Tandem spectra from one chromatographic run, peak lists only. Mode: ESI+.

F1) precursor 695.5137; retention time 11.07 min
strong (>30%): 228.140 256.136 274.147 302.139 320.151 506.348 528.331 640.457
medium (5-30%): 246.150 292.156

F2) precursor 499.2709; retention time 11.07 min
strong (>30%): 181.050 255.125
medium (5-30%): 109.066 135.046 153.055 182.054 199.061 200.064 256.127 499.272

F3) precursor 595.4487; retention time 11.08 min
strong (>30%): 595.455
medium (5-30%): 225.921 299.063 310.313 314.207 407.188 592.553 593.322 593.422 593.594

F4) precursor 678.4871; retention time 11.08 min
strong (>30%): 256.136 320.151 506.349 519.365
medium (5-30%): 228.142 246.151 292.156 302.141 376.216 394.227

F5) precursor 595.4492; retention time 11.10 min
strong (>30%): 595.456
medium (5-30%): 204.141 205.145 239.099 276.123 310.313 315.195 350.196 592.388 593.598

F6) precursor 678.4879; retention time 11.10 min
strong (>30%): 228.139 256.132 274.146 320.150 376.213 519.363
medium (5-30%): 302.138 394.224 506.354 507.351

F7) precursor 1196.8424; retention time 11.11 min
strong (>30%): 700.477 701.482
medium (5-30%): 702.488
weak (<5%): 703.486

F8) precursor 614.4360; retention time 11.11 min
strong (>30%): 614.439
medium (5-30%): 372.181 390.190 502.314
weak (<5%): 122.095 177.061 239.057 391.187 503.317 612.605

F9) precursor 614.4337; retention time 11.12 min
strong (>30%): 502.313 614.439
medium (5-30%): 390.189 503.316
weak (<5%): 334.128 372.184 391.190 446.258 504.325 559.388

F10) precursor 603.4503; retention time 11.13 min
strong (>30%): 177.090 207.064 225.076 337.237 455.329 488.300 490.310 527.375 600.423 601.450

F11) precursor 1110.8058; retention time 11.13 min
strong (>30%): 614.440 615.441
medium (5-30%): 519.367 616.445
weak (<5%): 617.456 619.412

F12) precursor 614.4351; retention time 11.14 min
strong (>30%): 502.314 614.440
medium (5-30%): 390.189 391.191 503.319
weak (<5%): 372.180 428.242 446.252 504.317 558.377

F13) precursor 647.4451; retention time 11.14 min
strong (>30%): 647.450
medium (5-30%): 423.199 535.324 536.325
weak (<5%): 311.075 405.191 424.198 425.194 517.317 518.312

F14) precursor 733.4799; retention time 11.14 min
strong (>30%): 733.486
medium (5-30%): 253.069 449.214 561.340 562.343 621.355 673.469 674.467 731.529
weak (<5%): 730.519

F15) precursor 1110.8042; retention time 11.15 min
strong (>30%): 614.439 615.442
medium (5-30%): 519.366 616.442 619.413
weak (<5%): 648.445

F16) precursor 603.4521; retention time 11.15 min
strong (>30%): 603.457
medium (5-30%): 193.117 207.067 225.074 433.265 600.414 601.338 601.460
weak (<5%): 378.196 490.322

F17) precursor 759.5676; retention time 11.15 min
strong (>30%): 647.449 759.571
medium (5-30%): 184.075 282.199 320.146 520.365 535.324 614.433 648.456 757.555

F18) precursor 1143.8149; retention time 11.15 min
strong (>30%): 519.365 614.434 647.450 648.454
medium (5-30%): 253.078 520.367 521.366 615.446 616.464 649.456

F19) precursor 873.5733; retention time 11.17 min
strong (>30%): 813.559 873.576
medium (5-30%): 326.171 354.171 372.178 390.191 619.437 791.585 814.562 869.584

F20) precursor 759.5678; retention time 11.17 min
strong (>30%): 759.576
medium (5-30%): 305.868 380.241 447.317 502.314 614.433 647.444 648.450 674.464 757.463

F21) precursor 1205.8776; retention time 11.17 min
strong (>30%): 614.440 615.442
medium (5-30%): 616.445 619.414
weak (<5%): 647.473 701.493 1202.754

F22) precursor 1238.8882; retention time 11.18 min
strong (>30%): 614.437 615.444 647.448
medium (5-30%): 616.441 619.417 648.451
weak (<5%): 620.414 649.467 689.449 1236.971

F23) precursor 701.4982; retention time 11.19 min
strong (>30%): 701.508
medium (5-30%): 256.134 274.147 320.148 459.321 487.316 488.305 528.327 589.377 590.394

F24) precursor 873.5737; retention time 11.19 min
strong (>30%): 873.580
medium (5-30%): 184.073 344.189 362.184 620.450 754.542 791.568 813.565 814.566 871.584

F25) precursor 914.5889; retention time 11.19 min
strong (>30%): 914.599
medium (5-30%): 309.279 418.190 647.456 742.457 743.457 794.538 854.580 855.584 911.634

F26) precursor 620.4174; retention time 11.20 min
strong (>30%): 163.074 209.080 235.060 253.074 507.292 617.455 620.424
medium (5-30%): 161.063 189.056 239.086

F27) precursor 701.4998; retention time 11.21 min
strong (>30%): 701.508
medium (5-30%): 256.133 274.143 302.140 320.148 459.321 460.322 589.385 590.386 640.443

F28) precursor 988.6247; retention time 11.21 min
strong (>30%): 986.623 988.634
medium (5-30%): 386.204 393.146 432.205 614.360 926.610 928.608 929.615 985.638

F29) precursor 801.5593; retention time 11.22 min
strong (>30%): 799.543 801.571
medium (5-30%): 184.074 185.076 275.094 293.175 305.094 315.089 745.506 797.610

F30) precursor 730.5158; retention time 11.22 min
strong (>30%): 279.087 297.099 561.342 673.463 674.469 730.525
medium (5-30%): 449.212 621.370 669.425 728.503

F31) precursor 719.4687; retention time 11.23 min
strong (>30%): 719.475
medium (5-30%): 184.071 266.077 372.213 394.226 412.227 607.345 658.466 659.469 717.497

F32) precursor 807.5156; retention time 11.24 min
strong (>30%): 311.110 805.506 807.521
medium (5-30%): 184.072 293.104 309.088 365.135 575.369 745.494 747.497

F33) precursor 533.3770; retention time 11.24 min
strong (>30%): 533.380
medium (5-30%): 282.274 336.801 381.796 421.254 453.780 454.773 471.786 530.499 531.485

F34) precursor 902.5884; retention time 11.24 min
strong (>30%): 349.127 899.590 900.591 902.591
medium (5-30%): 331.120 350.129 360.178 407.193 842.572 845.535

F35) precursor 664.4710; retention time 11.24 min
strong (>30%): 664.477
medium (5-30%): 260.132 278.138 306.129 380.206 390.263 440.230 552.352 553.351 661.488

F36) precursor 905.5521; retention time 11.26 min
strong (>30%): 349.129 902.597 903.603 905.557
medium (5-30%): 285.111 303.124 350.135 406.186 423.198 845.543

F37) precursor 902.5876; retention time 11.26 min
strong (>30%): 900.595 902.598
medium (5-30%): 331.117 349.130 388.173 423.209 839.572 842.572 845.538 899.594

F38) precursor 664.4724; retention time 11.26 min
strong (>30%): 664.476
medium (5-30%): 232.129 234.150 260.128 278.135 334.203 336.214 380.207 552.353 661.485

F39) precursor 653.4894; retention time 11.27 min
strong (>30%): 653.497
medium (5-30%): 153.906 261.125 279.094 297.100 337.102 425.175 539.350 650.452 651.447

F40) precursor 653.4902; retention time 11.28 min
strong (>30%): 653.497
medium (5-30%): 147.085 279.081 297.095 371.238 650.472 651.552
weak (<5%): 141.100 203.148 309.258

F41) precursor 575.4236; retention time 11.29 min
strong (>30%): 575.427
medium (5-30%): 201.037 289.177 295.188 296.189 297.160 365.133 548.347 573.423 573.606

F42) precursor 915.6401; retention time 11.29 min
strong (>30%): 469.330
medium (5-30%): 280.112 470.331 471.336 508.865 534.028 742.449 854.583 855.595 860.603

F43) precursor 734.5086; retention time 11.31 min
strong (>30%): 734.511
medium (5-30%): 163.075 253.066 279.084 348.179 561.344 622.392 623.386 674.475 732.529

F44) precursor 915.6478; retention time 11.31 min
strong (>30%): 469.329 470.332
medium (5-30%): 122.101 278.134 329.172 471.328 682.432 803.490 855.607 912.567

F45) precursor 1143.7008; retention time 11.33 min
strong (>30%): 1143.714
weak (<5%): 263.232 523.273 563.234 564.229 729.295 731.428 733.436 1138.746 1139.754

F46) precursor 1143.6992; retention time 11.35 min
strong (>30%): 1143.713
medium (5-30%): 619.283 731.422 788.486 1139.755
weak (<5%): 564.237 731.298 732.421 1141.715 1141.799

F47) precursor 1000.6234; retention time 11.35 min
strong (>30%): 1000.632
medium (5-30%): 369.189 370.198 380.187 416.216 426.200 444.204 445.204 941.623 997.681

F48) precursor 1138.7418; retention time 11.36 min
strong (>30%): 220.179 564.220 564.235 619.286 675.362 1135.281 1135.794 1136.278 1136.818 1138.757

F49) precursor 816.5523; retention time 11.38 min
strong (>30%): 277.107 323.113 816.563
medium (5-30%): 259.097 293.177 305.103 756.541 759.502 813.559 814.552

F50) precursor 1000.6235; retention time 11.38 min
strong (>30%): 1000.637
medium (5-30%): 352.197 398.201 444.206 500.264 880.597 940.621 941.630 942.615 997.650

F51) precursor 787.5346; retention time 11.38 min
strong (>30%): 727.533 787.545
medium (5-30%): 305.151 337.106 417.279 593.408 705.537 706.541 784.631 785.529

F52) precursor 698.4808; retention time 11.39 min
strong (>30%): 589.389 698.483
medium (5-30%): 173.157 185.149 459.321 465.325 679.527 695.468 695.516 696.012

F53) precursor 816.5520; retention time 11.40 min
strong (>30%): 323.114 816.558
medium (5-30%): 259.097 277.108 305.103 362.157 756.536 759.498 760.499 814.548

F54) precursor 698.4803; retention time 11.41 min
strong (>30%): 698.488
medium (5-30%): 190.052 386.284 397.318 459.316 465.325 561.375 695.441 696.015 696.699

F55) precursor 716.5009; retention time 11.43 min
strong (>30%): 335.218 391.276 716.503
medium (5-30%): 392.289 519.369 545.379 604.379 658.464 713.517 714.538

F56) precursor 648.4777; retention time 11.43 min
strong (>30%): 286.143 648.481
medium (5-30%): 190.121 245.118 287.147 290.142 323.173 378.227 406.223 518.368

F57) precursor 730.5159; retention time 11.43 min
strong (>30%): 235.097 261.076 279.087 297.098 561.339 621.358 673.462 674.459 730.522
medium (5-30%): 207.102

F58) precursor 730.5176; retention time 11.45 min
strong (>30%): 279.088 297.098 561.338 673.465 730.523
medium (5-30%): 207.102 233.082 235.097 621.363 674.467

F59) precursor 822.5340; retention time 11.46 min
strong (>30%): 323.113 819.526 820.529
medium (5-30%): 221.082 259.101 265.105 287.090 305.100 759.499 818.563

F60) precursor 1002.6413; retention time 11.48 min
strong (>30%): 1000.631 1002.651
medium (5-30%): 347.148 380.184 386.192 404.209 444.205 940.623 941.623 942.628

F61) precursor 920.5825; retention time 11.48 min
strong (>30%): 916.609 917.613 918.615 920.585
medium (5-30%): 314.171 332.185 360.181 378.197 745.458 857.591

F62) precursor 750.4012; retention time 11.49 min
strong (>30%): 709.378 710.380 711.376
medium (5-30%): 712.379 748.529
weak (<5%): 688.511 693.346 713.383

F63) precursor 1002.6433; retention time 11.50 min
strong (>30%): 1000.627 1002.648
medium (5-30%): 313.183 347.146 444.199 554.379 941.644 942.633 943.633 998.682

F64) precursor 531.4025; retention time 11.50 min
strong (>30%): 105.000 345.207 531.403
medium (5-30%): 111.118 123.013 167.178 169.193 273.184 291.196 529.409

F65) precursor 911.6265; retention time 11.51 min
strong (>30%): 332.184 360.179 372.175 378.188 400.170 418.181 572.384 854.566 856.582 911.630

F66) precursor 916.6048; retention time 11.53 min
strong (>30%): 914.601 916.609
medium (5-30%): 321.132 332.189 360.177 378.190 418.189 744.454 855.586 856.588

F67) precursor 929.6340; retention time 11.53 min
strong (>30%): 869.619 929.639
medium (5-30%): 217.109 219.152 451.245 461.297 479.306 563.365 757.484 870.614

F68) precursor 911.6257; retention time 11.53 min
strong (>30%): 314.174 360.177 378.189 400.174 572.399 854.576 855.591 856.589 857.579 911.631

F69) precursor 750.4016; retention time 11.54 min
strong (>30%): 709.387 710.390 711.385
medium (5-30%): 712.387
weak (<5%): 693.351

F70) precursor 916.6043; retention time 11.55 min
strong (>30%): 914.604 916.616
medium (5-30%): 303.124 314.182 360.186 378.191 379.192 854.580 856.600 857.601

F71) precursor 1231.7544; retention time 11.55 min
strong (>30%): 1231.770
medium (5-30%): 259.172 260.171 993.615 994.612 1158.713 1198.770 1199.775 1200.786 1227.807

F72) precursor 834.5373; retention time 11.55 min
strong (>30%): 295.121 830.579 831.586 832.586 834.546
medium (5-30%): 231.103 249.113 277.108 296.126 334.168

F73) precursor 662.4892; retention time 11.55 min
strong (>30%): 337.166 420.311 438.248 550.376
medium (5-30%): 308.184 336.180 421.317 551.383 552.374 553.393

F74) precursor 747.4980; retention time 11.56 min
strong (>30%): 709.386
medium (5-30%): 710.389 711.385
weak (<5%): 693.354

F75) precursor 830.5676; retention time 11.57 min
strong (>30%): 828.559 830.575
medium (5-30%): 277.108 295.119 306.171 334.166 374.161 768.539 770.553 771.554

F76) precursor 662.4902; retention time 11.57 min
strong (>30%): 662.493
medium (5-30%): 336.177 337.157 420.311 421.309 438.246 439.254 448.293 550.368 551.372

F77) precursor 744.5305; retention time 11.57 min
strong (>30%): 709.379
medium (5-30%): 693.348 742.522 744.536
weak (<5%): 632.412 653.318 710.378 711.366

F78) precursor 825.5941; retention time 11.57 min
strong (>30%): 332.148 334.163 374.163 486.353 656.413 716.440 768.536 769.546 770.544 825.595

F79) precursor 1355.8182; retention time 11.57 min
strong (>30%): 647.446 709.381 710.385 711.378 730.520 733.483 734.487 735.490 1355.829
medium (5-30%): 731.529

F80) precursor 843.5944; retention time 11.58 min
strong (>30%): 843.599
medium (5-30%): 149.115 193.138 277.157 323.159 425.221 783.577 784.583 785.601 841.612

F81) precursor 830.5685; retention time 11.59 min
strong (>30%): 828.559 830.574
medium (5-30%): 277.108 295.119 334.164 335.169 710.532 768.539 770.552 771.557

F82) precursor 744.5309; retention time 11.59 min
strong (>30%): 709.380 744.536
medium (5-30%): 251.091 630.400 632.414 693.347 742.524
weak (<5%): 520.286

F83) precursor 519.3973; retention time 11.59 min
strong (>30%): 519.403
medium (5-30%): 205.197 237.144 411.256 477.360 517.371
weak (<5%): 517.473

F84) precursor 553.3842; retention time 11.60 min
strong (>30%): 550.629 551.630 553.389
medium (5-30%): 237.134 313.183 314.180 550.354 550.415 551.353 551.410

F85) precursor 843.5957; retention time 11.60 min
strong (>30%): 843.601
medium (5-30%): 277.147 306.131 323.162 425.181 649.465 650.479 761.602 783.586 784.580

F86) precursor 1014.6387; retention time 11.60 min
strong (>30%): 1014.647
medium (5-30%): 398.198 416.207 434.215 647.458 894.617 954.631 955.637 1011.701 1012.708

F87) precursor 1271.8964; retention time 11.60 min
strong (>30%): 647.449 648.451
medium (5-30%): 649.459 650.462

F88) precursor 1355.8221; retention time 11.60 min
strong (>30%): 709.377 710.385 711.380 730.521 1355.829
medium (5-30%): 647.446 712.381 731.527 733.485 735.501

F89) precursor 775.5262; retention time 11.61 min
strong (>30%): 775.535
medium (5-30%): 161.048 184.072 363.736 372.236 604.395 663.409 664.420 773.355 773.531

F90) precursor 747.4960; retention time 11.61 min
strong (>30%): 709.389
medium (5-30%): 251.095 710.391 711.387

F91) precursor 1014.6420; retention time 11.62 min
strong (>30%): 1014.655
medium (5-30%): 370.203 398.211 416.208 647.462 902.512 954.623 955.660 1011.681 1011.789

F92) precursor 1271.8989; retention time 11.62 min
strong (>30%): 647.456 648.458 649.468
medium (5-30%): 650.471
weak (<5%): 651.479 742.518

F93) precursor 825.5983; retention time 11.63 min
strong (>30%): 288.163 306.173 316.154 334.168 352.178 374.172 658.435 770.562 825.606
medium (5-30%): 636.443

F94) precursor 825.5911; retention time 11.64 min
strong (>30%): 260.167 288.164 332.161 334.167 346.159 374.160 770.553 825.603
medium (5-30%): 270.144 661.481

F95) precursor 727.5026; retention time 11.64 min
strong (>30%): 205.088 251.092 269.105 382.239 666.529 727.509
medium (5-30%): 223.098 233.083 252.094 381.230

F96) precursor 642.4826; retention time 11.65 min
strong (>30%): 151.037 181.048 193.052 213.078 343.221 391.283 455.343 456.340 461.247 535.332

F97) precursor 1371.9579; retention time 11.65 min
strong (>30%): 747.505 748.512
medium (5-30%): 649.464 650.474 742.523 743.529 744.543 745.542 749.520
weak (<5%): 648.462

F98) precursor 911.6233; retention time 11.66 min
strong (>30%): 477.316 911.635
medium (5-30%): 341.227 369.216 387.224 415.220 572.395 573.416 747.503 909.666

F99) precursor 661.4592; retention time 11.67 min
strong (>30%): 661.466
medium (5-30%): 187.075 193.082 269.107 477.320 489.322 549.337 603.464 658.491 659.508

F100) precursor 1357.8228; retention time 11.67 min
strong (>30%): 709.384 710.390 711.381 712.387 1355.840 1357.842
medium (5-30%): 649.457 730.528 731.526 747.502

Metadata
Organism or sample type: Tunicata
Mass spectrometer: Bruker Maxis qTOF
Preparation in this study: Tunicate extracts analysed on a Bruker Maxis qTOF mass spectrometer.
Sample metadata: setting: South Africa marine collection; method: Bruker Maxis qTOF; material: tunicate extract
Study: South African Tunicate Collection
